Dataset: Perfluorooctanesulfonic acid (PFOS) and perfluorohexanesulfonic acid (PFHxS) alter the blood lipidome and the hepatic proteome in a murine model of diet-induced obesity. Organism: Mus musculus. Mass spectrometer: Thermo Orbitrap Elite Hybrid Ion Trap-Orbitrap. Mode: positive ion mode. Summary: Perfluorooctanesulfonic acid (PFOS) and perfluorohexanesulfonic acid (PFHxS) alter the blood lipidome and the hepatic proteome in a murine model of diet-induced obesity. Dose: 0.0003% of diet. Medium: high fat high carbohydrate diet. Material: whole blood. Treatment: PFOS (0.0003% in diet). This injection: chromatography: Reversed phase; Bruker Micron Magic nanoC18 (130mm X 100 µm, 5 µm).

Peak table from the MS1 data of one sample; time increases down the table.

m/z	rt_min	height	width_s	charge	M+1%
672.884	14.24	7.0e2	10	-	-
808.859	14.24	6.9e2	24	-	-
1111.791	14.24	6.3e2	52	-	-
924.760	14.24	6.2e2	48	-	-
374.102	14.26	7.8e2	51	-	-
372.319	14.29	8.2e2	7	-	-
652.869	14.29	7.9e2	35	-	-
1110.711	14.29	6.8e2	41	-	-
756.910	14.36	6.2e2	20	-	-
521.848	14.36	6.1e2	41	-	-
737.847	14.36	6.0e2	42	-	-
452.870	14.38	1.5e3	67	-	-
456.865	14.38	7.1e2	48	-	-
1087.753	14.38	7.0e2	57	-	-
469.106	14.38	6.1e2	12	-	-
446.984	14.43	6.6e2	70	-	-
894.786	14.48	6.3e2	25	-	-
567.892	14.50	6.8e2	16	-	-
469.081	14.50	6.7e2	39	-	-
561.875	14.53	6.5e2	10	-	-
508.083	14.53	6.2e2	25	-	-
392.288	14.55	1.1e3	16	-	-
939.886	14.55	6.1e2	52	-	-
523.140	14.65	6.9e2	29	-	-
951.779	14.65	6.9e2	38	-	-
712.917	14.72	9.5e2	32	-	-
918.802	14.72	7.6e2	122	-	-
432.090	14.72	7.1e2	23	-	-
597.152	14.75	8.5e2	51	-	-
1081.758	14.75	6.4e2	13	-	-
990.883	14.82	7.9e2	39	-	-
808.860	14.82	7.2e2	35	-	-
848.891	14.87	8.3e2	58	-	-
476.199	14.87	7.0e2	61	-	-
1025.734	14.87	6.7e2	94	-	-
933.870	14.87	6.5e2	21	-	-
431.917	14.87	6.1e2	22	-	-
646.853	14.87	6.0e2	25	-	-
797.894	14.90	8.7e2	29	-	-
667.936	14.90	6.8e2	93	-	-
436.879	14.92	7.4e2	22	-	-
697.850	14.92	7.2e2	42	-	-
788.785	14.92	7.0e2	18	-	-
576.942	14.97	1.0e3	35	-	-
432.067	14.97	6.7e2	57	-	-
1075.861	14.97	6.1e2	25	-	-
816.215	14.99	6.5e2	44	-	-
614.179	14.99	6.1e2	48	-	-
448.099	15.01	7.4e2	54	-	-
1382.738	15.01	6.6e2	44	-	-
854.908	15.06	9.4e2	76	-	-
718.934	15.06	7.6e2	58	-	-
759.222	15.06	7.3e2	47	-	-
803.911	15.09	9.6e2	74	-	-
1026.754	15.11	6.8e2	96	-	-
1461.700	15.11	6.4e2	99	-	-
567.892	15.16	6.8e2	13	-	-
933.869	15.16	6.3e2	17	-	-
582.958	15.18	6.2e2	62	-	-
508.084	15.18	6.1e2	38	-	-
372.319	15.23	1.0e3	12	-	-
1234.729	15.23	7.0e2	67	-	-
433.889	15.23	6.6e2	23	-	-
561.875	15.28	6.2e2	13	-	-
358.070	15.30	9.3e2	42	-	-
624.236	15.30	7.4e2	17	-	-
652.869	15.33	6.6e2	32	-	-
433.047	15.35	6.6e2	13	-	-
1081.758	15.35	6.5e2	29	-	-
1280.744	15.40	8.9e2	131	-	-
397.183	15.40	6.1e2	29	-	-
975.816	15.45	7.1e2	61	-	-
758.811	15.60	7.0e2	33	-	-
425.251	15.65	8.8e2	76	-	-
381.188	15.67	6.8e2	38	-	-
969.800	15.67	6.5e2	85	-	-
1117.749	15.74	6.6e2	49	-	-
920.799	15.79	7.1e2	35	-	-
411.199	15.79	6.4e2	12	-	-
371.316	15.81	3.4e3	44	-	-
466.140	15.84	6.5e2	22	-	-
433.089	15.86	6.1e2	50	-	-
437.875	15.89	7.4e2	22	-	-
1376.721	15.91	6.6e2	47	-	-
540.159	15.93	1.1e3	35	-	-
424.897	15.93	1.0e3	10	-	-
527.069	15.93	9.9e2	23	-	-
395.062	15.93	8.1e2	14	-	-
395.080	15.93	7.6e2	29	-	-
962.779	15.93	7.0e2	61	-	-
442.301	15.93	7.0e2	23	-	-
469.329	15.96	7.1e2	38	-	-
414.270	15.98	3.5e3	45	-	-
452.870	15.98	1.8e3	17	-	-
419.316	15.98	1.2e3	44	-	-
430.888	16.01	6.5e3	28	-	-
428.891	16.01	3.6e3	16	-	-
454.867	16.01	1.4e3	14	-	-
395.168	16.01	8.7e2	12	-	-
481.154	16.05	6.2e2	57	-	-
652.810	16.05	6.2e2	23	-	-
622.836	16.08	7.9e2	15	-	-
392.288	16.10	1.7e3	29	-	-
409.183	16.10	7.0e2	13	-	-
389.112	16.10	6.8e2	26	-	-
1047.757	16.13	7.9e2	100	-	-
372.319	16.15	9.6e2	33	-	-
1111.791	16.20	6.2e2	23	-	-
711.822	16.22	6.2e2	64	-	-
617.137	16.25	6.3e2	35	-	-
1461.699	16.25	6.3e2	15	-	-
689.158	16.25	6.3e2	25	-	-
374.102	16.27	8.7e2	85	-	-
788.785	16.27	6.1e2	44	-	-
703.867	16.30	7.1e2	29	-	-
419.153	16.45	6.8e2	34	-	-
549.871	16.47	8.6e2	51	-	-
1098.754	16.52	6.5e2	93	-	-
651.790	16.52	6.2e2	9	-	-
508.083	16.64	6.1e2	22	-	-
424.897	16.67	6.5e2	14	-	-
476.199	16.67	6.2e2	54	-	-
614.179	16.69	7.5e2	22	-	-
617.137	16.76	6.3e2	9	-	-
1234.729	16.76	6.2e2	12	-	-
432.885	16.81	6.3e3	9	1	9
428.891	16.81	4.4e3	9	1	6
452.870	16.81	2.0e3	10	-	-
450.873	16.81	1.3e3	9	-	-
374.080	16.81	7.5e2	29	-	-
687.201	16.88	7.2e2	99	-	-
1382.738	16.91	6.2e2	42	-	-
758.811	16.96	6.2e2	20	-	-
975.817	16.98	7.5e2	56	-	-
356.280	16.98	6.3e2	13	-	-
567.833	16.98	6.3e2	28	-	-
703.867	17.00	7.3e2	31	-	-
385.153	17.03	7.4e2	16	-	-
1060.794	17.05	6.5e2	39	-	-
815.215	17.08	2.1e3	12	1	68
759.222	17.08	1.0e3	15	-	-
389.178	17.15	8.8e2	15	-	-
911.782	17.15	6.4e2	42	-	-
1376.721	17.20	7.8e2	34	-	-
622.836	17.20	6.7e2	148	-	-
788.785	17.20	6.0e2	26	-	-
617.137	17.23	6.8e2	52	-	-
436.879	17.25	1.0e3	12	-	-
358.070	17.25	6.9e2	44	-	-
428.891	17.30	6.8e3	17	1	10
434.882	17.30	4.9e3	12	-	-
452.870	17.30	4.3e3	8	-	-
454.867	17.30	3.6e3	8	-	-
450.873	17.30	1.7e3	9	-	-
456.864	17.30	1.4e3	9	-	-
350.187	17.36	7.8e2	12	-	-
597.851	17.41	1.0e3	14	-	-
951.779	17.41	7.7e2	34	-	-
655.122	17.41	7.2e2	26	-	-
1093.771	17.43	8.9e2	131	-	-
962.779	17.43	6.0e2	17	-	-
381.188	17.46	6.8e2	85	-	-
920.799	17.46	6.4e2	60	-	-
1376.722	17.48	7.1e2	13	-	-
782.828	17.48	7.0e2	13	-	-
404.249	17.53	6.2e2	12	-	-
770.823	17.55	6.3e2	22	-	-
1229.746	17.55	6.3e2	16	-	-
355.086	17.60	1.9e3	6	-	-
359.168	17.62	6.6e2	17	-	-
355.173	17.67	6.2e2	12	-	-
770.926	17.77	6.2e2	48	-	-
432.885	17.79	6.7e3	7	-	-
363.163	17.79	7.3e2	28	-	-
1376.722	17.82	6.8e2	45	-	-
1274.727	17.82	6.4e2	31	-	-
534.191	17.84	7.5e2	44	-	-
1461.699	17.84	6.2e2	16	-	-
969.800	17.84	6.2e2	19	-	-
833.825	17.92	7.0e2	44	-	-
1060.794	17.92	6.6e2	45	-	-
453.880	17.97	1.0e3	19	-	-
424.897	17.97	8.7e2	21	-	-
488.872	17.97	7.7e2	58	-	-
652.810	17.97	7.4e2	31	-	-
522.853	17.97	6.9e2	30	-	-
911.782	17.97	6.2e2	53	-	-
1056.774	17.97	6.2e2	28	-	-
527.069	17.99	7.4e2	25	-	-
492.959	17.99	6.7e2	25	-	-
576.844	17.99	6.3e2	35	-	-
358.070	18.02	7.2e2	31	-	-
1087.755	18.02	6.0e2	32	-	-
425.251	18.07	6.2e2	72	-	-
469.081	18.09	6.7e2	93	-	-
450.873	18.12	8.0e2	32	-	-
653.143	18.14	7.9e2	66	-	-
770.822	18.14	6.1e2	12	-	-
1047.756	18.14	6.0e2	42	-	-
682.829	18.16	6.4e2	34	-	-
